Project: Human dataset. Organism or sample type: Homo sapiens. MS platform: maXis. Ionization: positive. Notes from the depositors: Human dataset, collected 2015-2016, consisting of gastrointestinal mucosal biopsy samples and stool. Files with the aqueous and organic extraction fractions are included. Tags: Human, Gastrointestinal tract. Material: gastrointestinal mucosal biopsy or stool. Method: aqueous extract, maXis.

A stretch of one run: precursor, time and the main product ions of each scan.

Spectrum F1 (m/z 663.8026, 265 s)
622.025; 999
602.020; 117
493.240; 116
363.151; 156
329.146; 159
302.113; 193
274.117; 183
265.119; 122
245.085; 128
238.121; 116
237.123; 188
213.083; 197
150.054; 121
136.075; 205
129.100; 334
127.051; 116
120.080; 216
110.071; 137

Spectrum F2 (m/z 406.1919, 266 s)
400.196; 124
313.133; 125
304.150; 155
303.144; 724
286.138; 125
238.125; 149
237.122; 537
235.119; 371
207.124; 181
192.102; 333
174.090; 261
166.060; 277
162.102; 142
156.075; 220
136.075; 999
120.080; 417
119.050; 118
110.070; 747

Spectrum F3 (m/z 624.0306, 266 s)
624.032; 20
622.029; 999
558.015; 39
540.004; 107
477.988; 45
475.990; 24
455.985; 21
393.969; 27

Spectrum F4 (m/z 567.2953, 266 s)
508.821; 481
425.228; 312
345.168; 266
307.714; 262
223.109; 281
209.089; 334
205.095; 543
201.123; 481
199.106; 281
188.070; 572
173.128; 966
169.133; 396
169.096; 411
159.088; 252
155.081; 254
141.105; 308
129.101; 999
120.080; 308

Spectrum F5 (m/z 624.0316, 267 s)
624.030; 20
622.029; 999
558.015; 44
540.005; 117
477.987; 48
475.991; 32
455.986; 30
415.971; 22
413.976; 21
393.969; 34

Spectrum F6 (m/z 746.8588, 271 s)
371.187; 359
312.155; 313
301.154; 213
300.154; 799
284.199; 205
256.163; 325
250.119; 213
229.117; 627
226.152; 245
225.123; 207
217.083; 304
216.099; 260
201.123; 999
187.104; 228
185.131; 237
171.115; 234
129.103; 896
110.094; 209

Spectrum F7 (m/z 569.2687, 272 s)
425.212; 147
265.118; 256
257.141; 194
238.126; 279
237.122; 999
235.121; 427
228.138; 205
201.124; 152
198.126; 126
192.101; 136
188.067; 138
183.110; 218
167.088; 138
162.099; 204
136.075; 653
129.101; 180
120.080; 323
110.071; 463

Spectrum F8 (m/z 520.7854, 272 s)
451.268; 327
352.198; 263
350.215; 313
267.180; 201
237.133; 999
232.129; 265
223.156; 197
220.107; 481
209.139; 430
201.121; 309
186.123; 533
170.059; 371
166.059; 378
164.117; 199
159.090; 786
133.061; 427
129.101; 963
110.071; 301

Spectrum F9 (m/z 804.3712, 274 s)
698.363; 242
696.277; 216
599.306; 337
582.232; 226
571.296; 256
487.221; 265
486.218; 999
458.221; 239
416.184; 257
415.182; 869
344.145; 931
316.150; 567
256.165; 388
231.059; 535
229.115; 249
203.068; 265
201.120; 192
185.127; 380

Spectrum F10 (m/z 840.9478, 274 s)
840.949; 270
739.402; 175
682.864; 169
632.820; 179
451.264; 358
350.217; 536
318.183; 235
286.175; 220
238.140; 209
237.134; 999
220.108; 190
209.139; 171
205.096; 341
188.070; 359
173.092; 217
166.061; 415
155.083; 175
110.070; 208

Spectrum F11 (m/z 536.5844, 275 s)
415.181; 451
402.234; 270
345.143; 318
344.143; 643
325.187; 258
300.154; 278
299.105; 270
256.165; 353
230.076; 263
226.153; 406
215.103; 270
189.066; 298
185.054; 426
175.073; 323
173.051; 255
172.069; 270
157.133; 318
129.101; 999

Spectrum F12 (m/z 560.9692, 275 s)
356.145; 45
351.221; 50
350.217; 167
251.150; 83
238.137; 65
237.133; 370
220.109; 155
209.139; 99
205.096; 191
189.074; 89
188.070; 999
166.060; 204
164.116; 49
159.090; 163
146.059; 228
145.097; 44
132.080; 53
110.071; 85

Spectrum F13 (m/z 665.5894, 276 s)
622.026; 999
572.219; 206
429.208; 241
411.197; 133
401.214; 231
330.138; 159
269.155; 138
259.104; 302
202.083; 135
200.137; 181
183.114; 149
159.077; 187
147.110; 127
136.073; 162
129.102; 783
129.067; 130
120.082; 161
110.070; 129

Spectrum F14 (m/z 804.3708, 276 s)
696.272; 288
625.333; 217
599.296; 236
516.224; 238
487.216; 238
486.219; 561
458.219; 462
415.181; 999
399.189; 245
374.137; 254
373.131; 269
344.147; 855
266.151; 252
250.122; 295
231.060; 231
195.111; 304
132.080; 214
110.067; 271

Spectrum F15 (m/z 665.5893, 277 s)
623.025; 140
622.027; 999
540.005; 95
346.240; 97
243.146; 108
226.155; 100
211.159; 85
200.139; 102
199.105; 115
195.075; 104
187.106; 105
159.075; 87
141.102; 103
130.086; 88
129.102; 361
127.087; 87
120.083; 144
110.071; 222

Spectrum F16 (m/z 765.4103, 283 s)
631.335; 142
451.262; 289
372.201; 148
356.145; 150
350.219; 376
251.149; 140
240.131; 165
237.134; 999
233.114; 167
226.150; 157
223.154; 135
220.107; 353
209.140; 256
186.122; 235
166.060; 219
159.091; 281
129.101; 601
110.072; 286

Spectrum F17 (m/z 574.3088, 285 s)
451.264; 166
350.217; 276
285.193; 179
267.179; 150
251.151; 169
238.134; 170
237.133; 915
227.098; 161
220.106; 263
209.137; 237
186.123; 383
170.059; 300
166.061; 466
159.091; 999
132.079; 220
130.064; 171
129.101; 445
110.070; 283

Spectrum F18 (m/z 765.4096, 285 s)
682.863; 150
537.779; 166
472.264; 157
451.264; 167
433.257; 157
350.216; 439
238.136; 157
237.134; 999
220.107; 308
214.117; 190
209.135; 163
201.119; 149
186.122; 406
166.061; 273
164.122; 214
159.092; 238
129.101; 363
110.072; 213

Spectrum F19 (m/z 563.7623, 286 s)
497.214; 141
400.159; 165
382.184; 188
285.133; 171
265.117; 148
257.138; 134
238.125; 140
237.122; 999
235.117; 416
207.121; 174
193.097; 99
192.100; 204
174.090; 91
166.062; 203
136.076; 432
129.102; 154
120.081; 247
110.070; 246

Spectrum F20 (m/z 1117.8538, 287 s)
1115.570; 228
893.405; 228
786.387; 273
673.296; 522
574.236; 589
556.221; 393
528.224; 251
515.259; 297
445.189; 223
427.178; 340
358.158; 780
330.163; 271
279.099; 421
245.078; 999
243.130; 223
217.082; 503
148.058; 352
129.101; 249

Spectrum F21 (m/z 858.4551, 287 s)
599.299; 443
497.280; 235
486.218; 763
458.222; 293
415.182; 999
373.130; 282
355.231; 286
345.146; 405
344.144; 735
343.209; 770
316.152; 270
300.150; 378
256.165; 575
255.147; 236
231.060; 396
215.096; 277
185.128; 239
129.101; 299

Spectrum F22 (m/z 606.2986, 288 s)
400.158; 156
397.678; 191
285.132; 187
265.118; 165
257.138; 187
247.144; 193
237.122; 652
235.116; 364
207.125; 229
201.121; 224
195.089; 144
185.090; 164
167.090; 218
166.061; 167
136.076; 516
129.102; 698
120.081; 708
110.070; 999

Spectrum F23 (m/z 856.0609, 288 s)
600.304; 362
599.299; 339
498.287; 396
486.217; 999
458.231; 733
415.181; 915
373.135; 410
345.147; 325
344.144; 705
343.207; 596
316.146; 339
272.173; 310
256.164; 376
255.145; 427
231.059; 609
213.161; 337
185.128; 380
129.104; 458

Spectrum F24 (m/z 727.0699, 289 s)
516.311; 173
484.242; 142
451.264; 265
372.200; 122
356.146; 135
352.194; 126
350.216; 299
251.152; 181
238.137; 154
237.133; 999
227.101; 120
220.106; 413
209.138; 166
186.122; 130
166.061; 447
159.089; 341
129.102; 408
110.070; 198

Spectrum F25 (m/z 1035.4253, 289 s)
856.419; 197
756.330; 355
644.255; 248
643.258; 649
573.218; 273
572.218; 999
502.183; 299
501.179; 781
474.187; 230
473.186; 384
388.100; 504
356.142; 211
355.231; 187
342.094; 170
273.071; 211
231.060; 188
201.126; 294
129.104; 191

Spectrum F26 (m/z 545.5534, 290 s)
516.310; 195
471.270; 136
451.264; 183
350.217; 292
267.180; 136
251.149; 153
237.133; 999
227.101; 168
220.107; 346
209.139; 215
199.107; 137
186.123; 268
170.059; 260
166.060; 462
159.091; 866
132.080; 237
129.102; 579
110.071; 265

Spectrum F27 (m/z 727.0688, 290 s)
702.391; 146
516.311; 153
471.263; 152
451.263; 187
372.199; 178
351.219; 151
350.218; 525
286.174; 161
251.148; 188
237.134; 999
227.101; 135
220.107; 281
209.140; 225
186.123; 324
166.060; 502
159.091; 442
129.102; 404
110.071; 273

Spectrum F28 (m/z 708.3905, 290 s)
350.217; 204
342.183; 152
310.183; 147
262.163; 256
261.159; 239
237.135; 326
233.163; 999
216.133; 155
201.121; 298
187.104; 183
187.072; 141
166.059; 334
159.114; 154
155.083; 175
136.073; 162
129.102; 400
120.079; 747
110.072; 153

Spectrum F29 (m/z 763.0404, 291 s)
471.325; 255
407.154; 217
389.147; 213
369.186; 243
364.152; 220
295.144; 372
284.121; 344
267.149; 700
252.128; 208
249.127; 226
246.184; 217
226.153; 524
213.088; 426
207.116; 323
185.091; 340
136.073; 325
120.080; 999
110.069; 226

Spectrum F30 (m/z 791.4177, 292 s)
758.410; 121
660.346; 199
659.345; 537
602.321; 187
596.325; 118
451.266; 233
350.218; 411
238.137; 134
237.133; 999
232.139; 149
220.106; 240
214.117; 149
209.138; 191
186.122; 112
166.060; 385
159.090; 275
129.101; 369
110.071; 136

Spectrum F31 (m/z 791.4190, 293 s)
758.411; 134
660.347; 177
659.346; 454
602.324; 126
451.264; 229
416.259; 149
356.144; 126
350.218; 431
251.148; 126
238.136; 176
237.134; 999
220.106; 313
209.139; 184
186.123; 155
166.060; 430
159.091; 320
129.102; 354
110.071; 204

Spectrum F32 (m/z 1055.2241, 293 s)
1055.225; 290
659.357; 137
452.266; 198
451.268; 542
433.255; 231
380.191; 116
351.218; 126
350.217; 884
251.145; 107
238.134; 190
237.134; 999
220.109; 144
209.138; 140
186.123; 254
167.064; 116
166.061; 164
159.089; 189
110.071; 139

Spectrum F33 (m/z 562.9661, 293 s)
494.230; 404
466.238; 499
366.172; 225
322.183; 493
286.138; 491
279.140; 219
251.149; 262
233.150; 347
231.149; 266
227.101; 219
209.100; 431
185.129; 254
173.054; 369
132.101; 834
129.102; 490
120.080; 828
111.066; 246
110.071; 999

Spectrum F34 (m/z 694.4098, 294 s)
532.285; 277
315.164; 299
283.140; 269
227.101; 710
213.159; 533
201.121; 416
200.102; 346
199.105; 324
197.165; 264
185.164; 643
183.151; 284
173.132; 311
159.094; 289
147.081; 369
141.101; 304
129.103; 999
110.072; 269
102.055; 294

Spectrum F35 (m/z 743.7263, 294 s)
660.345; 487
659.345; 999
602.324; 388
430.229; 263
416.259; 240
412.219; 387
359.194; 223
341.181; 269
313.148; 294
258.145; 419
254.147; 408
214.118; 232
186.124; 267
183.111; 386
173.091; 269
159.086; 464
145.095; 253
129.100; 355

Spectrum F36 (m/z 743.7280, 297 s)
659.345; 309
386.196; 248
297.153; 219
284.135; 261
283.130; 320
260.153; 238
254.149; 242
245.127; 265
226.153; 238
224.104; 229
213.086; 217
201.122; 278
183.148; 229
183.110; 345
181.097; 280
136.078; 307
129.100; 999
110.072; 551

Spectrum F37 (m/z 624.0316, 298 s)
622.029; 999
558.015; 45
540.005; 121
477.987; 54
475.993; 26
455.986; 23
413.975; 20
393.969; 27

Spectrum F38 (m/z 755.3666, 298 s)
749.380; 268
446.276; 310
437.661; 435
371.197; 290
339.211; 301
255.149; 285
235.105; 325
229.119; 296
213.087; 250
207.113; 310
201.121; 413
199.104; 439
173.088; 307
159.091; 283
136.075; 380
129.102; 762
120.080; 999
110.070; 323

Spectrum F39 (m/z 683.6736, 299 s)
616.376; 312
447.275; 184
446.271; 518
254.150; 191
235.106; 173
229.116; 161
207.112; 406
201.124; 214
191.117; 175
187.072; 202
185.126; 175
183.111; 177
175.118; 398
172.069; 179
159.076; 223
141.066; 244
129.102; 181
120.081; 999

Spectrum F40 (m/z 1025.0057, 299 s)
1025.011; 999
1006.550; 402
956.429; 628
858.477; 500
843.344; 610
826.313; 399
787.440; 715
772.305; 463
659.224; 430
642.199; 422
527.168; 400
473.160; 407
446.270; 481
416.135; 476
359.233; 605
358.132; 409
187.071; 438
175.118; 694

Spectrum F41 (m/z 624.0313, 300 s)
624.032; 24
622.028; 999
558.015; 37
540.005; 106
477.988; 45
475.991; 27
455.987; 25
393.969; 25

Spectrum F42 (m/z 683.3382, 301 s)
659.218; 175
616.375; 299
559.353; 163
446.272; 471
358.134; 199
302.095; 211
297.156; 188
254.148; 246
235.108; 366
229.119; 166
207.112; 409
187.071; 283
175.117; 546
173.127; 157
172.071; 155
157.134; 167
129.102; 259
120.080; 999

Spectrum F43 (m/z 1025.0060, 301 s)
1025.008; 720
1005.545; 410
956.423; 426
859.486; 498
858.486; 999
844.326; 402
843.338; 586
787.442; 512
772.308; 469
659.223; 445
642.196; 485
641.214; 423
544.198; 744
473.162; 562
446.267; 399
359.236; 410
187.071; 391
175.120; 391

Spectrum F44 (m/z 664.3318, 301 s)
622.027; 999
540.005; 116
446.275; 180
359.126; 125
358.128; 143
272.156; 218
235.108; 204
229.093; 148
227.065; 110
213.090; 111
207.110; 218
199.068; 125
185.128; 110
175.118; 186
172.070; 132
136.072; 118
129.100; 321
120.081; 388

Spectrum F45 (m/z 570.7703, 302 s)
498.209; 169
400.159; 288
383.147; 130
382.151; 123
285.140; 187
283.140; 127
265.121; 126
237.122; 999
236.121; 115
235.117; 684
207.122; 134
193.095; 182
192.101; 236
166.058; 160
136.076; 302
121.083; 131
120.080; 380
110.070; 283

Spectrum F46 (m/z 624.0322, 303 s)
622.029; 999
558.014; 37
540.005; 110
477.988; 45
475.992; 32
455.985; 29
415.972; 21
393.970; 26

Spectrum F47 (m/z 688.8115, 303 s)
602.023; 773
582.011; 338
540.009; 440
294.141; 288
276.173; 306
272.168; 298
240.136; 280
226.151; 296
219.080; 397
212.102; 543
175.072; 309
171.078; 368
159.105; 378
156.076; 352
129.103; 999
120.083; 527
110.070; 317
104.051; 277

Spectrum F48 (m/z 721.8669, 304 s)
581.263; 142
553.277; 186
361.220; 399
243.150; 170
242.149; 581
240.133; 183
229.120; 148
207.112; 143
195.110; 168
191.118; 239
183.152; 168
172.114; 146
171.112; 999
167.083; 152
129.101; 304
121.084; 155
120.080; 337
110.070; 223

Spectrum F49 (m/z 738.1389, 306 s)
451.265; 288
350.216; 461
315.128; 159
245.075; 153
244.091; 269
237.134; 999
227.105; 172
220.107; 275
214.120; 234
203.138; 583
187.072; 190
186.123; 198
166.060; 359
159.090; 284
132.101; 435
129.102; 318
110.071; 300
102.055; 270

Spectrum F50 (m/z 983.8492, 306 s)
974.526; 149
742.365; 149
682.356; 254
451.263; 244
351.219; 190
350.218; 401
315.128; 260
258.104; 249
244.093; 260
237.134; 999
220.105; 216
214.117; 170
209.133; 159
203.138; 387
166.060; 531
159.093; 165
120.079; 195
102.053; 205

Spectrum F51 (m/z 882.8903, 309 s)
811.305; 238
756.332; 252
696.277; 167
644.255; 138
643.255; 778
582.233; 166
573.222; 202
572.217; 999
502.186; 306
501.181; 839
473.187; 348
455.178; 174
388.097; 859
273.071; 278
256.164; 172
250.122; 137
231.060; 226
158.044; 167

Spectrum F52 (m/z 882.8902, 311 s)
811.314; 271
757.344; 205
756.341; 260
696.281; 201
644.256; 218
643.254; 835
574.219; 294
573.220; 371
572.217; 708
501.180; 999
473.188; 632
438.180; 256
388.099; 886
273.071; 242
231.063; 438
159.089; 270
158.041; 395
120.082; 185

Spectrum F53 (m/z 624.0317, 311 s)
624.031; 23
622.029; 999
558.015; 36
540.005; 115
477.988; 45
475.992; 28
455.986; 23
413.977; 23
393.970; 23

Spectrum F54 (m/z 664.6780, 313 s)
622.027; 999
591.313; 58
539.999; 100
413.244; 62
304.174; 58
260.083; 66
201.124; 71
200.137; 58
195.114; 71
191.119; 188
186.093; 62
183.149; 63
173.126; 62
130.048; 97
129.102; 128
120.080; 224
115.084; 75
110.071; 63

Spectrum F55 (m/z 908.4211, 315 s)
756.346; 163
644.268; 328
643.266; 495
573.238; 177
572.225; 516
502.195; 184
501.189; 791
473.193; 500
458.242; 291
388.105; 999
355.242; 160
343.214; 255
273.075; 511
256.166; 171
255.149; 155
231.061; 519
158.047; 371
129.103; 177

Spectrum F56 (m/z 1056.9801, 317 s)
871.862; 270
871.510; 146
674.899; 169
520.269; 229
401.173; 211
373.196; 555
300.123; 193
261.164; 147
261.113; 279
260.113; 999
243.141; 150
215.143; 414
188.149; 155
187.148; 372
175.122; 152
149.079; 256
129.106; 429
104.055; 282

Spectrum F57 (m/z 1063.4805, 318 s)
798.436; 207
622.032; 199
614.279; 291
593.816; 174
430.156; 363
428.259; 195
421.315; 156
373.202; 174
301.110; 184
260.111; 999
259.096; 268
244.168; 177
241.086; 169
229.118; 164
197.132; 199
149.078; 166
147.078; 184
129.104; 233

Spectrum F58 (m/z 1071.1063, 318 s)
1064.606; 129
674.899; 127
665.897; 151
619.338; 135
520.268; 215
401.172; 229
373.199; 380
344.189; 189
300.129; 214
260.113; 999
243.139; 242
243.085; 155
215.143; 249
201.128; 156
187.147; 283
149.076; 241
129.104; 472
104.056; 234

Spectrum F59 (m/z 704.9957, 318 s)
668.926; 164
373.201; 205
300.129; 194
260.114; 658
244.100; 182
240.142; 186
215.146; 275
201.129; 179
197.135; 147
187.150; 461
186.129; 252
175.125; 205
149.079; 191
136.080; 437
129.106; 999
120.085; 236
110.075; 245
104.056; 243

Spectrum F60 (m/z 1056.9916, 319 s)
871.852; 155
674.908; 147
593.337; 150
401.178; 161
383.167; 156
374.200; 143
373.203; 430
344.190; 176
304.120; 152
300.129; 254
261.117; 204
260.115; 999
215.145; 324
187.149; 355
175.127; 143
149.079; 254
129.106; 448
104.057; 277

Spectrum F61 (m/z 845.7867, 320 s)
797.002; 209
373.196; 404
300.128; 211
260.112; 981
229.123; 211
215.144; 334
209.098; 214
201.129; 264
187.148; 500
186.128; 245
175.122; 228
149.077; 387
136.079; 266
129.105; 999
120.084; 220
104.056; 291
102.057; 287
101.074; 232

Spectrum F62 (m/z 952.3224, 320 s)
854.528; 193
854.027; 232
661.421; 186
428.266; 169
401.178; 209
383.164; 202
373.199; 453
344.186; 284
300.126; 265
261.116; 261
260.113; 999
244.099; 160
243.141; 231
229.121; 222
215.144; 515
201.128; 389
187.148; 461
129.104; 488

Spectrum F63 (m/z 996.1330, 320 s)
608.384; 113
458.199; 143
358.162; 146
329.155; 396
284.129; 125
258.116; 355
243.149; 115
240.104; 517
212.109; 117
159.095; 282
155.087; 141
136.080; 221
130.108; 237
129.105; 999
129.069; 164
120.083; 328
110.074; 170
101.073; 126

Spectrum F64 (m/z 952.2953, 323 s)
725.917; 219
675.386; 288
520.255; 211
383.157; 326
373.189; 526
344.179; 353
300.116; 395
260.106; 508
243.131; 240
215.139; 272
200.139; 285
187.144; 592
173.128; 217
171.111; 212
149.073; 225
129.101; 999
104.056; 223
101.069; 334

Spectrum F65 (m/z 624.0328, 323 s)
624.032; 21
622.029; 999
558.015; 39
540.006; 139
477.988; 58
475.992; 36
455.988; 25
393.970; 29

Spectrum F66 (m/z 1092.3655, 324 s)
431.141; 114
339.201; 181
328.113; 95
316.113; 91
313.186; 193
243.154; 140
242.150; 999
235.107; 137
225.123; 357
208.100; 102
207.111; 322
201.087; 148
183.146; 109
173.090; 187
136.075; 138
131.118; 460
129.101; 111
120.080; 611

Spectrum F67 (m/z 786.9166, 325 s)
285.155; 300
242.187; 162
215.138; 165
213.087; 224
209.101; 193
201.126; 185
199.106; 149
187.144; 294
186.122; 170
185.091; 246
183.111; 313
159.092; 476
157.098; 202
139.091; 166
136.075; 638
129.102; 999
120.080; 368
110.071; 596

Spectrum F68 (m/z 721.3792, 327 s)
312.153; 159
242.148; 244
226.151; 159
201.121; 189
186.124; 149
171.112; 435
169.133; 151
159.090; 494
157.061; 137
143.116; 163
137.077; 130
136.075; 999
132.079; 142
130.064; 307
129.101; 532
120.080; 255
119.048; 162
110.071; 314

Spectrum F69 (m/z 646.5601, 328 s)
622.279; 347
446.250; 524
436.220; 185
379.175; 221
365.184; 242
349.199; 167
337.190; 307
282.138; 151
266.118; 320
248.155; 472
209.098; 266
171.108; 148
147.109; 235
136.073; 999
130.083; 154
129.099; 207
120.078; 569
110.069; 458

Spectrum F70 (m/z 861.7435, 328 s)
861.745; 999
447.253; 182
446.250; 661
436.220; 474
408.225; 230
366.186; 147
365.185; 580
349.200; 137
337.189; 591
266.118; 197
248.154; 561
209.099; 361
181.100; 155
157.094; 202
147.110; 226
129.100; 207
120.078; 318
110.069; 689

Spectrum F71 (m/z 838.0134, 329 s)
366.119; 95
312.147; 199
291.158; 99
251.097; 180
245.071; 117
235.139; 134
226.150; 119
201.120; 153
186.118; 209
173.124; 128
169.129; 218
159.087; 454
157.056; 134
137.075; 141
136.072; 999
130.062; 172
129.099; 478
110.068; 216

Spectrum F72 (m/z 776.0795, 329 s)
312.147; 156
251.095; 148
245.071; 116
235.136; 129
226.148; 121
213.081; 104
201.118; 115
186.119; 129
185.160; 117
183.145; 99
169.129; 173
159.088; 565
137.075; 99
136.072; 999
132.076; 125
130.063; 176
129.099; 365
110.069; 226

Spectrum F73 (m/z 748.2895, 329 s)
655.335; 105
312.147; 180
251.099; 111
245.072; 172
226.148; 146
213.082; 108
197.123; 142
186.120; 120
185.161; 103
169.129; 219
159.088; 586
155.077; 113
137.077; 134
136.072; 999
132.077; 111
130.062; 238
129.099; 329
110.069; 325

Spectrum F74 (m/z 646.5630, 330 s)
622.282; 364
446.253; 499
436.221; 216
379.177; 170
365.186; 209
337.192; 326
337.155; 168
266.120; 343
248.156; 497
209.099; 256
201.082; 165
171.109; 175
147.109; 259
136.073; 999
130.084; 185
129.100; 188
120.078; 591
110.069; 566
